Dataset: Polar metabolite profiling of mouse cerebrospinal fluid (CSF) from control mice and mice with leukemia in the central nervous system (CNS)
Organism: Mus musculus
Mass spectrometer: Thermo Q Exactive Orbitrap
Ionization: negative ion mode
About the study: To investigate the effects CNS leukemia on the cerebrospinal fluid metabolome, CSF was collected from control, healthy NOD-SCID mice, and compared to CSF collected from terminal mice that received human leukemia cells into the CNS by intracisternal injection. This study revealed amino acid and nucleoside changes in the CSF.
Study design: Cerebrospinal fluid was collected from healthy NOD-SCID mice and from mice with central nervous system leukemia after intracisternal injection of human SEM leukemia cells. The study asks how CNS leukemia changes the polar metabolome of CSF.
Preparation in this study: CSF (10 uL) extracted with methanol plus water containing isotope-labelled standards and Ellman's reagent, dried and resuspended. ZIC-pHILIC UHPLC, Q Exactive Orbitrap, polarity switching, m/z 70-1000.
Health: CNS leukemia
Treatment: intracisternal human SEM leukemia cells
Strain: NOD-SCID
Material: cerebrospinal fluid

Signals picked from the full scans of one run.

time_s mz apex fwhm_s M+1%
654 332.063 5.0e5 14 -
654 403.034 4.8e5 7 -
654 165.019 4.3e5 13 -
655 259.046 8.9e5 10 -
655 391.033 8.1e5 6 -
655 437.037 4.6e5 27 -
655 134.046 3.2e6 14 -
655 507.044 8.3e5 8 19
655 241.036 5.6e5 23 -
655 280.978 4.8e5 17 -
655 497.060 4.3e5 10 -
657 452.050 3.5e6 8 14
657 206.031 1.9e6 11 -
657 453.034 1.7e6 13 -
657 393.068 1.6e6 16 -
657 146.010 1.1e6 10 -
657 149.009 9.2e5 8 -
657 105.025 8.9e5 16 -
657 451.053 8.8e5 10 -
657 243.015 6.9e5 10 -
657 162.041 6.8e5 11 -
657 244.046 6.2e5 15 -
657 156.030 5.4e5 18 -
657 154.051 5.2e5 11 -
658 361.089 2.0e6 12 -
658 198.004 1.4e6 11 -
658 277.038 1.2e6 7 -
658 249.042 1.1e6 8 -
658 221.030 6.6e5 4 -
658 537.054 5.9e5 6 -
660 426.983 1.9e6 11 14
660 406.032 9.5e5 15 -
660 135.024 5.1e6 10 -
660 146.994 8.4e5 11 -
660 338.073 7.7e5 4 -
660 76.012 7.6e5 8 -
660 295.010 6.1e5 10 -
660 393.047 5.3e5 8 -
660 149.036 5.0e5 6 -
660 286.920 4.5e5 25 -
